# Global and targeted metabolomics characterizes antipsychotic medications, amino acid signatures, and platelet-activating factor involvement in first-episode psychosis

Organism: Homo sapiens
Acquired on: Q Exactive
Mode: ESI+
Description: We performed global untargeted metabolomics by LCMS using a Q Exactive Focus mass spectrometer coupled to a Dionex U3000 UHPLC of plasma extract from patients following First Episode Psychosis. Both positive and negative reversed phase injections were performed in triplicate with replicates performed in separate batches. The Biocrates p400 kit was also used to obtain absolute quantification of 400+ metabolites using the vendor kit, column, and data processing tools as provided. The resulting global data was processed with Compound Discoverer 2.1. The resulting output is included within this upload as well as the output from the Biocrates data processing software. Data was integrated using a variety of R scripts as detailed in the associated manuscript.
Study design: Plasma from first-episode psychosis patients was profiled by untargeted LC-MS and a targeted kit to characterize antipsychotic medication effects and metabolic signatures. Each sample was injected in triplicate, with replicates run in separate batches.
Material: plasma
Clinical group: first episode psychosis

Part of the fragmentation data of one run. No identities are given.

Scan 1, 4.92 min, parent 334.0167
305.9955 8
287.9851 19
264.9382 8
224.0228 12
126.8930 8
117.8435 7
86.8900 7
83.9755 9
56.9651 100
54.9919 6

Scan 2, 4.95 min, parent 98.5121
91.9248 7
90.9473 8
72.9373 24
68.9392 5
59.8874 5
57.9350 7
57.0482 5
56.9651 100
55.9348 32

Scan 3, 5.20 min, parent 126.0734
120.9809 11
102.9703 23
93.0367 18
84.9597 74
71.9520 14
56.9651 100

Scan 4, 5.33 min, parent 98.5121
88.3485 7
72.9373 14
69.7437 6
59.8673 5
56.9651 100
55.9347 26
54.3735 5
50.8646 5

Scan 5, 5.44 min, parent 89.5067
72.9372 12
56.9651 100
55.9348 21

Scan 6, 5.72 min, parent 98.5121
95.1057 5
90.9480 12
89.8846 6
72.9372 25
56.9651 100
55.9347 11

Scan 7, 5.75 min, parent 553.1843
553.1848 100
459.1333 2
207.0235 3
162.9981 3
147.0027 4
118.9718 11
103.9844 10
77.9688 6
62.9820 24
61.9743 11

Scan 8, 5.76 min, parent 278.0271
255.0117 5
250.0056 45
236.0717 17
231.9951 38
73.9913 5
56.9652 100
55.9347 4

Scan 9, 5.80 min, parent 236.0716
236.0711 12
231.9955 28
213.9223 7
130.8264 7
56.9651 100
55.9347 30

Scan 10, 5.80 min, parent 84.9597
84.9597 18
71.9520 14
56.9651 100

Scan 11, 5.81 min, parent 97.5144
90.9477 8
72.9372 16
56.9651 100
55.9348 22

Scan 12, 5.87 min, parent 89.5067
72.9374 10
56.9651 100
55.9348 22

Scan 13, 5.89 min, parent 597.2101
597.2106 100
284.0770 5
207.0232 5
147.0029 5
141.8749 4
118.9715 34
103.9845 9
77.9689 5
62.9820 27
61.9743 8

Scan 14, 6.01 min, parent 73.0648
55.0545 100

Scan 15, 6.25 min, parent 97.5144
90.9477 7
72.9372 18
56.9651 100
55.9347 28

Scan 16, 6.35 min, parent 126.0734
120.9809 7
102.9703 22
93.0367 32
84.9597 78
75.0260 6
71.9519 11
56.9651 100

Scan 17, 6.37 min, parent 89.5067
72.9372 20
56.9651 100
55.9347 27

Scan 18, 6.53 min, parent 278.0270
273.0218 7
255.0110 13
251.0086 4
250.0057 53
236.0715 16
231.9951 48
74.9754 5
73.9914 4
56.9651 100

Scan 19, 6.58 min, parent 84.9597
84.9598 21
71.9520 13
56.9651 100

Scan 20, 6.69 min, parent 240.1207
240.1205 100
229.9391 7
84.9594 9
57.0700 11
56.9651 14
55.0548 6

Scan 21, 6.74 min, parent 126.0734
126.0737 6
120.9809 10
102.9703 19
93.0367 42
84.9597 79
75.0260 7
71.9519 10
56.9651 100

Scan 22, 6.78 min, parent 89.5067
72.9372 18
56.9651 100
55.9349 24

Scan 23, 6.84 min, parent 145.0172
137.0122 4
122.0195 6
121.9662 11
119.0014 6
97.0074 6
84.9597 13
62.9293 30
56.9651 100

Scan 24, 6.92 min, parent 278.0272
273.0224 6
255.0111 14
250.0057 51
236.0715 15
231.9951 53
74.9754 5
73.9914 5
56.9651 100
55.9348 5

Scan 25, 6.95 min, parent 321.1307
321.1310 100
257.0079 1
252.0029 1
155.8660 1
119.1245 1
58.9607 1
56.9651 18
55.9294 1

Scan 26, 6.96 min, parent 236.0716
236.0717 8
231.9948 27
151.8887 5
76.0793 5
73.9913 8
72.9697 5
67.0545 5
59.0175 5
56.9651 100
55.9348 10

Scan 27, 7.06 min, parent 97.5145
90.9477 7
72.9371 13
56.9651 100
55.9347 17

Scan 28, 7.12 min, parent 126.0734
120.9807 9
102.9702 23
93.0367 8
84.9597 76
71.9519 13
56.9651 100

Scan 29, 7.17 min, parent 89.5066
72.9372 19
56.9651 100
55.9347 25

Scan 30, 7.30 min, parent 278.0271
273.0219 6
255.0110 11
250.0057 50
236.0716 15
232.9984 4
231.9952 47
74.9755 5
56.9651 100

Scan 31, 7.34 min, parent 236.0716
236.0712 7
231.9949 31
213.9219 6
91.9220 8
73.9912 7
70.0220 5
66.0748 4
56.9651 100
55.9347 10

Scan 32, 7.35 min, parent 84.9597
84.9598 16
71.9520 12
56.9651 100

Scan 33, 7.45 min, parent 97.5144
72.9373 10
56.9651 100
55.9348 17

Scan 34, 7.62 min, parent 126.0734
120.9810 11
102.9703 20
93.0367 4
84.9597 75
71.9519 14
56.9651 100

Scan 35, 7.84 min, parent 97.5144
90.9478 5
72.9372 11
56.9651 100
55.9348 11

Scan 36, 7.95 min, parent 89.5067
72.9372 24
56.9651 100
55.9347 41

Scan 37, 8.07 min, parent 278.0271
273.0215 6
255.0111 11
250.0058 48
236.0717 10
231.9951 47
213.9840 5
74.9754 5
56.9651 100
55.9348 4

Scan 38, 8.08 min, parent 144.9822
122.0192 14
121.9661 39
102.9703 8
99.0805 4
97.0075 16
88.0757 4
84.9597 28
62.9293 100
60.0448 7
56.9651 29

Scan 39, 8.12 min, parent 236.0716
236.0709 6
231.9949 30
56.9651 100
55.9349 9

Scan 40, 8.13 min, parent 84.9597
84.9597 17
71.9519 7
56.9651 100

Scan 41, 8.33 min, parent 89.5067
82.0629 5
72.9372 29
56.9651 100
55.9348 44

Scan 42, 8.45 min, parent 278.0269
273.0216 5
255.0113 10
250.0058 52
236.0716 8
231.9953 45
73.9914 8
56.9651 100

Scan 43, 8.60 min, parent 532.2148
445.1565 7
213.9686 14
195.9587 9
190.9530 12
56.9651 100

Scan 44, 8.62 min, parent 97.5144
90.9476 6
72.9371 12
56.9651 100
55.9347 13

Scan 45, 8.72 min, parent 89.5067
72.9371 20
56.9651 100
55.9346 35

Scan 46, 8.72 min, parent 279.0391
279.0396 61
255.0114 5
250.0061 32
231.9948 37
73.9911 6
56.9651 100

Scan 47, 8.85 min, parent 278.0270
255.0116 9
250.0058 40
236.0714 9
231.9955 42
73.9914 8
56.9651 100

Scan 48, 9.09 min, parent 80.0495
80.0497 21
56.9651 100
53.0392 5
53.0025 41

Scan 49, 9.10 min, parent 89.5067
72.9372 28
59.9217 4
57.9350 5
56.9651 100
55.9347 48

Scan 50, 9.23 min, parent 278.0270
273.0217 6
255.0110 10
250.0058 45
236.0722 7
231.9952 43
73.9914 8
56.9651 100

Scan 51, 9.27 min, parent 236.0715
231.9949 25
73.9913 6
56.9651 100
55.9347 19

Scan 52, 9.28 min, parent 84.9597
84.9597 26
71.9519 5
56.9651 100
53.0026 4

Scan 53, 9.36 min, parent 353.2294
353.2296 100
240.1410 3
184.0719 12
133.1168 3
86.9039 3
62.9290 3

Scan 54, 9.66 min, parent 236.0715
236.0715 6
231.9951 28
196.1697 8
73.9914 9
57.0703 4
56.9651 100
55.9346 6

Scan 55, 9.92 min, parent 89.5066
72.9372 37
57.9351 24
56.9652 100
55.9348 41
54.9376 4

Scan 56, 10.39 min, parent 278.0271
255.0116 11
250.0057 44
236.0726 8
231.9948 44
73.9914 5
56.9651 100

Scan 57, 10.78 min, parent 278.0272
255.0112 13
250.0054 40
236.0714 8
231.9950 42
91.9241 9
73.9913 9
56.9651 100

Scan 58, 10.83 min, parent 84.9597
84.9599 12
66.9392 6
56.9651 100
53.0026 10

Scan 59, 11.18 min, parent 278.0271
255.0107 8
250.0060 41
236.0705 13
231.9950 41
56.9651 100

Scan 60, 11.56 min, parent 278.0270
255.0111 11
250.0060 41
236.0710 8
231.9952 40
56.9651 100

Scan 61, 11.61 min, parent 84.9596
84.9594 7
71.9521 9
56.9651 100
53.0026 11

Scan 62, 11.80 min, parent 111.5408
91.9248 10
69.9770 5
59.9331 6
59.9307 50
57.9352 100
56.9652 7

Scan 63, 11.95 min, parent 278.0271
255.0113 8
250.0057 44
231.9956 39
73.9916 5
56.9651 100

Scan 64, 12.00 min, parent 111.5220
100.6237 5
76.1451 4
70.4998 5
59.9305 35
57.9351 100
56.9652 5

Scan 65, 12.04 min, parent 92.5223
62.9293 4
61.9281 18
60.9579 6
59.9305 100
52.0186 38

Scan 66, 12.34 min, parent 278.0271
255.0108 10
250.0059 45
236.0710 5
231.9951 39
73.9915 9
56.9651 100

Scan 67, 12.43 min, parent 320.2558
320.2559 100
255.0107 4
231.9949 4
180.2074 3
119.0450 3
67.0545 3
56.9650 20

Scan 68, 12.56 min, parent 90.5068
72.9372 8
71.0935 4
59.9306 24
57.9351 100
56.9651 71
55.9346 6

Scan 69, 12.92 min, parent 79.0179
79.0213 29
68.8331 6
63.9979 23
62.1572 6
56.9651 14
55.0182 6
53.0390 5
53.0026 100
52.7373 6
51.0234 6

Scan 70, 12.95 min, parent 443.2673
443.2680 29
359.2482 16
342.2381 4
341.2361 32
323.2243 4
71.9520 11
56.9651 100

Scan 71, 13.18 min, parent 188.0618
164.9845 18
106.9046 21
73.9913 7
72.9371 23
61.9279 9
59.9305 36
57.0702 68
56.9651 100
55.9347 33
50.0154 7

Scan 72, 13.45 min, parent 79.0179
79.0213 21
63.9980 29
63.6537 4
61.7116 5
56.9652 28
55.0182 13
53.0389 5
53.0026 100
50.0150 4

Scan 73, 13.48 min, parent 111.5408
91.9213 17
59.9305 63
57.9351 100

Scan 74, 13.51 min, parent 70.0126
60.4555 5
57.0952 5
56.9651 100

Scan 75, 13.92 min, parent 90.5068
59.9305 32
57.9351 100
56.9651 36
55.9347 7

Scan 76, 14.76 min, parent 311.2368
311.2345 100
293.2273 40
128.0626 25
115.0544 23
91.0543 31
81.0699 13
69.0701 12
65.0389 19
57.0702 12
55.0546 21

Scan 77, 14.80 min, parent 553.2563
553.2565 100
539.6100 5
152.9486 4
148.0885 4
133.0868 5
91.9242 14
89.1187 4

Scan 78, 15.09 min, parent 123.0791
83.0605 5
83.0561 5
82.0526 100
56.9651 27
54.0344 4

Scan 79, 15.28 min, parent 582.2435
582.2444 14
299.1391 100
297.1237 91
295.1078 34
284.1116 15
283.1077 56
253.0979 21
209.1075 30
197.1071 11
195.0922 18

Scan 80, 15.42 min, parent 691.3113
691.3116 100
390.0725 5
272.8331 7
184.0733 22
86.0964 7

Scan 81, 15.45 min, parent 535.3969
535.3976 83
340.2542 18
339.2505 100
219.1360 6
104.1071 4

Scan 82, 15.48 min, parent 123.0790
83.0603 8
82.0526 100
56.9651 13
